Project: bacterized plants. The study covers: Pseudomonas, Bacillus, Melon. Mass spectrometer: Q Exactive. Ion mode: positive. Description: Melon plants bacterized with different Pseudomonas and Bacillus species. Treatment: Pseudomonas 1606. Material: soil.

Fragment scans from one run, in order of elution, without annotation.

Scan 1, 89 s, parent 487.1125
mz  Int.
107.0492  100
383.0652  67
219.0177  55
295.0335  53
277.0235  51
237.0290  36
193.0022  29
170.9961  14
174.9928  13
98.9753  7

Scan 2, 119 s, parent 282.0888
mz  Int.
282.0901  100
206.0389  55
207.0428  48
125.0907  29
124.0871  28
158.0070  24
108.0442  18
159.0106  18
109.0478  12
214.1162  8

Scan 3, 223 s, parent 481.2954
mz  Int.
481.2923  100
95.0493  78
189.1275  34
97.0651  30
147.1170  29
463.2837  21
171.1169  18
135.0803  17
145.1013  15
111.0805  14

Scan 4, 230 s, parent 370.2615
mz  Int.
150.0776  100
370.2626  15
352.2502  10

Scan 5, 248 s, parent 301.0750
mz  Int.
301.0755  100
283.0968  5
137.0657  3
197.2129  3
124.9771  2

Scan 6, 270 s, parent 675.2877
mz  Int.
135.0804  100
209.1179  92
245.1177  68
227.1068  60
263.0991  52
395.1861  41
315.1290  8
261.1123  8
675.2876  8
185.0964  7

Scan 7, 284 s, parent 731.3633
mz  Int.
731.3633  100
363.1894  36
550.2883  16
178.1231  13
291.1681  12
292.1515  9
274.1414  5
506.3002  5
200.1043  4
323.8667  3

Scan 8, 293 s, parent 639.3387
mz  Int.
639.3363  100
363.1891  19
550.2905  16
506.2950  5
89.0596  4
178.1233  4
256.9061  3
281.3353  3

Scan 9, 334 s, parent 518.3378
mz  Int.
375.1725  100
431.2349  46
319.1096  38
487.2978  33
263.0470  17
518.3386  10

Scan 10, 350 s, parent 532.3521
mz  Int.
375.1729  100
319.1104  35
431.2356  29
487.2983  23
263.0456  11
514.3754  7
388.9752  6
189.1979  6
398.1467  6
381.8104  6

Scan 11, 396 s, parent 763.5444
mz  Int.
763.5484  100
147.0416  45
318.1807  24
91.9114  7
397.0559  4
220.0692  4

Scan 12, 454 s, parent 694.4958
mz  Int.
495.2662  100
607.3918  62
551.3292  58
439.2039  56
663.4543  40
383.1411  35
327.0782  13

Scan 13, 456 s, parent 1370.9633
mz  Int.
495.2669  100
663.4550  71
664.4584  64
496.2696  60
439.2036  59
551.3295  47
608.3939  40
607.3907  37
552.3353  27
383.1411  24
